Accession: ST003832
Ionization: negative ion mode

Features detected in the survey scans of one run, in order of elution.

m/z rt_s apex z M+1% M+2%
536.095 166 8.1e4 1 32 -
308.026 166 5.8e4 - - -
448.079 166 4.1e4 - - -
101.061 166 2.2e5 - - -
473.073 166 1.2e5 - - -
957.206 166 1.0e5 1 43 -
504.103 166 4.1e4 - - -
483.146 167 1.0e5 - - -
956.209 167 4.7e4 - - -
201.041 167 4.0e4 - - -
418.081 169 3.3e5 - - -
145.034 169 2.0e5 - - -
466.089 169 1.9e5 - - -
186.041 169 1.7e5 - - -
394.105 169 1.5e5 - - -
190.055 169 1.3e5 - - -
393.086 169 1.0e5 - - -
112.004 169 5.6e4 - - -
155.047 169 5.5e4 - - -
254.698 169 4.9e4 - - -
240.029 169 4.8e4 - - -
931.212 169 4.6e4 - - -
184.026 170 4.4e4 - - -
100.041 170 4.2e4 - - -
75.009 172 1.7e5 - - -
103.004 172 6.2e4 - - -
168.031 172 6.0e4 - - -
423.073 172 5.2e4 - - -
445.078 173 1.1e5 - - -
418.068 173 7.6e4 - - -
309.010 173 6.3e4 - - -
507.079 173 4.6e4 - - -
483.397 173 4.4e4 1 16 -
869.188 174 5.4e5 1 37 9
929.208 174 4.5e5 1 34 -
419.065 174 4.0e5 1 17 -
868.192 174 2.7e5 - - -
390.074 174 2.3e5 - - -
897.182 174 2.0e5 1 36 -
928.211 174 1.9e5 - - -
439.091 174 1.5e5 1 26 -
453.095 174 1.4e5 - - -
143.035 174 1.2e5 - - -
896.185 174 9.1e4 - - -
417.085 174 8.1e4 - - -
157.015 174 5.9e4 - - -
231.032 174 5.6e4 - - -
438.095 174 5.4e4 - - -
526.073 174 5.3e4 - - -
340.105 174 4.3e4 - - -
885.162 174 4.3e4 - - -
232.047 174 3.9e4 - - -
527.069 175 8.9e4 1 22 -
183.030 175 4.6e4 - - -
449.093 175 4.2e4 - - -
131.035 177 2.2e5 - - -
75.009 177 1.4e5 - - -
116.035 177 8.4e4 - - -
426.104 177 4.5e4 - - -
548.107 178 6.3e4 - - -
353.050 179 1.4e5 - - -
367.089 180 1.1e5 1 13 -
423.073 180 5.2e4 - - -
186.114 180 4.9e4 - - -
914.196 181 5.7e4 - - -
749.539 181 4.2e4 - - -
915.193 183 1.5e5 1 43 -
196.062 183 1.1e5 - - -
176.039 183 7.5e4 - - -
214.036 183 4.3e4 - - -
162.049 183 4.0e4 - - -
379.053 184 6.8e4 1 26 -
564.127 184 6.4e4 - - -
130.931 184 1.0e5 - - -
187.025 186 4.1e5 - - -
565.124 186 2.5e5 - - -
183.078 186 7.8e4 - - -
203.068 186 4.1e4 - - -
185.057 187 6.4e4 - - -
132.930 187 5.9e4 - - -
257.031 187 5.2e4 - - -
283.058 188 5.1e4 - - -
186.017 189 4.2e4 - - -
641.159 190 7.7e4 - - -
254.079 190 7.1e4 - - -
566.127 190 5.8e4 - - -
244.047 190 4.0e5 1 13 -
75.009 190 3.1e5 - - -
238.073 190 2.4e5 1 13 -
253.020 190 9.0e4 - - -
204.982 190 4.8e4 - - -
286.105 190 4.2e4 - - -
269.140 190 4.0e4 - - -
174.041 192 4.3e5 1 12 -
90.028 192 1.1e5 - - -
218.031 192 1.1e5 - - -
88.988 192 8.5e4 - - -
159.030 192 5.3e4 - - -
307.085 193 1.7e5 - - -
256.047 193 1.2e5 - - -
365.037 193 8.1e4 1 20 -
434.076 193 6.9e4 - - -
306.089 193 5.6e4 - - -
378.074 193 3.5e5 - - -
390.086 193 8.9e4 1 16 -
434.063 193 4.5e4 - - -
142.015 193 4.2e4 - - -
435.060 196 1.9e5 1 16 -
119.035 196 1.3e5 - - -
136.033 196 9.9e4 - - -
182.046 196 6.1e4 - - -
146.046 196 5.9e4 - - -
235.046 196 4.0e4 - - -
334.084 197 1.2e5 - - -
436.092 197 7.5e4 - - -
188.020 198 1.6e5 - - -
87.045 198 1.5e5 - - -
203.037 198 7.7e4 - - -
336.083 198 7.1e4 1 27 -
154.015 198 6.6e4 - - -
145.020 198 5.2e4 - - -
202.036 198 5.2e4 - - -
334.096 198 4.5e4 - - -
127.004 199 4.2e5 - - -
222.034 199 1.4e5 - - -
269.031 199 1.3e5 1 14 -
116.007 199 5.8e4 - - -
192.067 199 4.9e4 - - -
914.196 199 4.5e4 - - -
194.058 199 4.1e4 - - -
87.009 201 3.0e5 - - -
406.069 201 2.8e5 - - -
189.005 201 1.8e5 - - -
111.056 202 1.4e5 - - -
121.041 202 1.1e5 - - -
104.007 202 4.3e4 - - -
230.067 202 4.0e4 - - -
243.063 203 5.0e4 - - -
228.052 204 4.4e5 1 10 -
202.012 204 3.3e5 - - -
212.057 204 1.9e5 - - -
258.062 204 1.3e5 1 14 -
275.041 204 1.2e5 - - -
425.058 205 3.3e5 1 17 5
385.064 205 1.4e5 - - -
316.068 205 8.4e4 - - -
168.067 205 7.6e4 - - -
204.034 205 5.0e4 - - -
375.039 205 5.0e4 - - -
151.052 205 4.7e4 - - -
335.080 206 5.4e5 - - -
349.059 206 2.7e5 1 12 -
348.063 206 6.6e4 - - -
166.055 207 4.4e5 - - -
81.046 207 1.7e5 - - -
135.057 207 1.4e5 - - -
144.968 207 4.2e4 - - -
396.051 208 6.2e4 - - -
394.053 208 4.8e4 - - -
183.013 208 4.3e4 - - -
229.036 208 4.1e4 - - -
406.081 208 4.0e4 - - -
203.003 210 7.2e4 - - -
133.992 210 5.1e4 - - -
129.015 210 4.9e4 - - -
145.051 210 4.8e4 - - -
268.047 211 4.1e5 - - -
393.049 211 3.9e5 - - -
321.064 211 1.7e5 - - -
208.986 211 1.6e5 - - -
392.053 211 1.0e5 - - -
404.089 211 7.3e4 - - -
123.902 211 7.3e4 - - -
152.036 211 5.5e4 - - -
359.044 211 4.8e4 - - -
320.068 211 4.4e4 - - -
266.999 211 4.1e4 - - -
131.024 213 6.1e4 - - -
420.084 214 7.0e4 - - -
215.068 214 1.6e5 - - -
185.010 214 5.1e4 - - -
422.084 214 4.9e4 - - -
172.958 214 4.8e4 - - -
129.025 214 4.5e4 - - -
337.042 214 4.0e4 - - -
334.079 214 3.9e4 - - -
269.050 216 4.7e4 - - -
914.194 216 4.6e4 - - -
169.015 216 4.3e4 - - -
100.041 216 4.2e4 - - -
199.025 217 6.1e4 - - -
468.117 219 4.7e5 - - -
133.014 219 3.9e5 - - -
236.005 219 1.6e5 - - -
478.102 219 1.0e5 - - -
351.058 219 9.1e4 - - -
220.179 219 5.9e4 - - -
103.999 219 5.3e4 - - -
210.983 219 5.0e4 - - -
957.204 219 4.3e4 - - -
159.067 219 3.9e4 - - -
130.088 219 3.9e4 - - -
153.031 220 5.6e4 - - -
287.089 220 5.2e4 - - -
155.072 220 4.9e4 - - -
274.057 220 4.4e4 - - -
185.119 220 4.0e4 - - -
347.027 225 3.1e5 - - -
123.057 225 2.1e5 - - -
153.067 225 2.0e5 - - -
507.118 225 1.0e5 - - -
245.031 226 3.6e5 1 11 -
794.559 226 4.1e4 - - -
210.983 226 4.1e4 - - -
975.216 228 1.2e5 1 30 -
809.165 228 6.6e4 - - -
944.193 228 5.4e4 - - -
768.556 228 4.7e4 - - -
572.079 229 5.5e4 - - -
129.031 229 2.9e5 - - -
220.047 229 8.3e4 - - -
491.084 229 8.3e4 - - -
317.052 229 3.9e4 - - -
467.121 231 3.1e5 - - -
115.040 231 1.1e5 - - -
459.057 232 1.2e5 - - -
942.193 232 7.7e4 - - -
795.149 232 5.3e4 - - -
75.006 234 8.3e4 - - -
155.083 234 8.3e4 - - -
977.173 234 5.9e4 - - -
155.047 234 4.0e4 - - -
855.173 235 4.3e5 1 34 11
961.201 235 3.2e5 1 46 14
748.148 235 3.0e5 - - -
854.176 235 2.2e5 - - -
960.204 235 1.5e5 - - -
997.271 235 1.2e5 - - -
837.163 235 1.2e5 - - -
495.097 235 6.3e4 - - -
870.191 235 5.6e4 - - -
747.148 235 4.9e4 - - -
206.031 235 4.5e4 - - -
974.217 235 4.4e4 - - -
159.030 235 4.3e4 - - -
126.020 235 4.1e4 - - -
871.146 235 4.0e4 - - -
195.042 237 1.8e5 - - -
943.191 237 1.5e5 - - -
573.076 237 1.2e5 1 26 -
163.015 237 9.6e4 - - -
255.063 237 8.5e4 - - -
225.052 237 7.8e4 - - -
261.026 237 7.6e4 - - -
891.242 237 7.2e4 - - -
996.273 237 7.0e4 - - -
224.044 237 5.9e4 - - -
153.031 237 5.9e4 - - -
348.030 237 5.2e4 - - -
103.000 237 4.9e4 - - -
890.245 237 4.7e4 - - -
447.058 237 4.6e4 - - -
192.067 237 4.5e4 - - -
938.231 237 4.2e4 - - -
469.363 237 4.1e4 - - -
555.066 238 4.4e4 - - -
261.062 238 4.2e4 - - -
74.991 238 1.2e5 - - -
956.246 238 1.1e5 1 43 -
836.165 238 6.0e4 - - -
103.007 238 5.8e4 - - -
764.569 238 5.8e4 - - -
102.976 238 4.7e4 - - -
998.272 238 4.2e4 - - -
469.137 239 1.3e5 - - -
363.099 239 4.8e4 - - -
141.067 240 3.6e5 - - -
294.994 240 9.5e4 - - -
955.248 240 7.0e4 - - -
976.219 240 3.9e4 - - -
469.130 241 8.0e4 - - -
469.376 241 4.6e4 - - -
469.057 241 3.9e4 - - -
179.055 241 2.3e5 - - -
308.063 241 5.6e4 - - -
260.029 241 4.5e4 - - -
504.105 242 6.1e4 - - -
469.115 242 2.9e5 - - -
405.049 242 2.6e5 1 13 -
505.101 242 2.2e5 1 26 -
335.043 242 1.5e5 1 16 -
177.031 242 7.2e4 - - -
103.000 242 7.0e4 - - -
655.138 242 6.3e4 - - -
334.047 242 6.3e4 - - -
468.833 242 5.8e4 - - -
103.031 242 5.1e4 - - -
901.176 242 5.1e4 - - -
379.034 242 4.5e4 - - -
494.101 242 4.5e4 - - -
363.051 244 4.2e4 - - -
142.999 244 3.0e5 - - -
215.068 244 2.7e5 - - -
219.015 244 2.6e5 - - -
480.105 244 4.7e4 - - -
177.041 245 2.3e5 - - -
713.124 245 1.5e5 - - -
472.109 245 1.4e5 - - -
134.061 245 1.3e5 - - -
477.101 245 9.4e4 - - -
378.058 245 7.8e4 - - -
404.053 245 6.2e4 - - -
263.058 245 5.2e4 - - -
206.039 245 4.9e4 - - -
224.057 245 4.1e4 - - -
265.148 245 3.9e4 - - -
607.095 247 1.0e5 - - -
112.999 247 4.2e4 - - -
409.027 248 6.6e4 - - -
434.063 248 5.9e4 - - -
365.080 248 3.0e5 1 15 -
260.034 248 8.2e4 - - -
131.024 248 7.6e4 - - -
132.930 248 6.4e4 - - -
309.047 248 6.3e4 - - -
519.068 248 5.9e4 - - -
83.025 248 5.2e4 - - -
279.025 248 3.9e4 - - -
722.517 250 1.0e5 - - -
105.008 250 8.9e4 - - -
468.092 250 8.0e4 - - -
113.024 250 6.3e4 - - -
695.115 250 4.2e4 - - -
313.038 251 5.1e5 1 14 -
312.042 251 1.3e5 - - -
709.073 251 6.3e4 - - -
344.032 251 4.3e4 - - -
376.043 251 4.1e4 1 25 -
435.060 253 2.3e5 - - -
117.015 253 1.0e5 - - -
157.015 253 9.8e4 - - -
116.986 253 7.8e4 - - -
887.565 253 5.3e4 - - -
822.582 253 4.5e4 - - -
235.122 253 4.1e4 - - -
248.081 253 3.9e4 - - -
390.021 254 9.9e4 - - -
221.042 254 9.3e4 - - -
152.981 254 8.0e4 - - -
112.004 254 5.0e4 - - -
220.179 254 4.6e4 - - -
482.255 254 4.1e4 - - -
467.086 256 4.5e5 - - -
375.038 256 2.4e5 - - -
303.054 256 9.1e4 - - -
552.089 256 8.2e4 - - -
418.032 256 6.6e4 - - -
597.077 256 4.6e4 - - -
659.115 256 4.3e4 - - -
698.133 256 3.9e4 - - -
218.104 256 3.8e5 - - -
553.085 256 3.1e5 1 21 -
419.064 256 3.1e5 - - -
259.533 256 1.7e5 - - -
433.025 256 1.6e5 - - -
117.023 256 1.5e5 - - -
115.071 256 9.7e4 - - -
381.021 256 9.0e4 - - -
288.045 256 9.0e4 - - -
227.020 256 8.0e4 - - -
699.129 256 7.8e4 - - -
388.970 256 4.4e4 - - -
119.024 257 1.8e5 - - -
74.001 257 1.6e5 - - -
446.076 257 7.3e4 - - -
206.031 257 7.2e4 - - -
137.025 257 6.4e4 - - -
329.013 257 5.3e4 - - -
157.051 257 4.0e4 - - -
475.054 257 3.9e4 - - -
575.070 258 4.1e4 - - -
117.015 259 1.7e5 - - -
72.017 259 1.2e5 - - -
89.048 259 6.8e4 - - -
681.097 259 6.6e4 1 25 -
176.029 260 7.7e4 - - -
156.031 260 6.4e4 - - -
353.050 260 4.5e4 - - -
255.063 260 4.1e4 - - -
167.046 260 4.0e4 - - -
210.987 262 1.3e5 - - -
89.046 262 1.2e5 - - -
418.068 262 8.9e4 - - -
764.529 262 7.7e4 - - -
215.057 262 5.8e4 - - -
145.051 262 5.4e4 - - -
243.081 262 4.4e4 - - -
406.069 263 3.8e5 - - -
223.035 263 2.6e5 - - -
408.069 263 2.2e5 - - -
